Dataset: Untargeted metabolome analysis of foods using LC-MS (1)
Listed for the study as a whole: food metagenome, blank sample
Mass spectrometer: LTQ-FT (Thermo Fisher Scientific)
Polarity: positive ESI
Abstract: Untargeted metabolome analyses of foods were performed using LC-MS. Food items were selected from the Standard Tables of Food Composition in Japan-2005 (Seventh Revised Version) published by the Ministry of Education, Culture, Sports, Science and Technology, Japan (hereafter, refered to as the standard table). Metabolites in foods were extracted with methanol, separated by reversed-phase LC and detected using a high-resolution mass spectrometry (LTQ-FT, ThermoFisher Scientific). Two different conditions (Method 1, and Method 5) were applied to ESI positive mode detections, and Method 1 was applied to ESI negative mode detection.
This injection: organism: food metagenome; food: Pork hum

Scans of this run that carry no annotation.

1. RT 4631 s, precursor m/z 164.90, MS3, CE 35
strong (>30%): 146.97
medium (5-30%): 128.95

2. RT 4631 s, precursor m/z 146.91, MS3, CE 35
strong (>30%): 68.82 128.93
medium (5-30%): 110.74
weak (<5%): 71.08 101.09 133.54

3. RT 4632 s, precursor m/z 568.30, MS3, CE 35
strong (>30%): 553.29 554.30
medium (5-30%): 509.29
weak (<5%): 481.41 495.34 496.38 510.43 539.31 540.48 550.32

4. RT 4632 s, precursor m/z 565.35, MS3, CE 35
strong (>30%): 523.35 550.36 551.41
medium (5-30%): 522.13 524.45 537.34 547.40 548.45
weak (<5%): 397.11 505.40 506.32 507.36 520.47 538.38

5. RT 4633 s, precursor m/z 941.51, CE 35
strong (>30%): 369.25 377.17 541.20 616.39 812.68 906.83 922.78 923.45
medium (5-30%): 460.02 639.85 680.82 719.61 843.60 845.61 868.08

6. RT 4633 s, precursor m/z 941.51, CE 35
strong (>30%): 323.16 424.45 554.48 583.99 592.04 699.43 815.38 855.33 914.88 924.40 925.05
medium (5-30%): 630.66 800.37 837.25 870.63

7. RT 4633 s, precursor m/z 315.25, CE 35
strong (>30%): 279.20 297.16
weak (<5%): 185.21

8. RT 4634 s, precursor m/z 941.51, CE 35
strong (>30%): 444.27 701.29 924.88 925.97
medium (5-30%): 388.98 633.36 705.87 882.78

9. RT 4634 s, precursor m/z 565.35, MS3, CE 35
strong (>30%): 523.27 524.43 550.33
medium (5-30%): 505.47 537.35 538.41 547.31 548.37 551.43
weak (<5%): 384.30 397.32 506.50 508.82 520.29

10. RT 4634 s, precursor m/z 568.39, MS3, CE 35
strong (>30%): 553.35 554.43
medium (5-30%): 481.29 509.34 510.39
weak (<5%): 495.31 496.58 540.38 550.33

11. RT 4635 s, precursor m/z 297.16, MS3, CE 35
strong (>30%): 279.29
weak (<5%): 261.25

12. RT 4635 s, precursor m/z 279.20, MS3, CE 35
strong (>30%): 243.28 261.23
medium (5-30%): 123.08 127.03 131.09 133.16 137.07 149.09 151.09 155.28 161.12 163.16 164.99 173.10 177.19 179.18 181.13 187.15 195.13 209.22 219.36 223.11
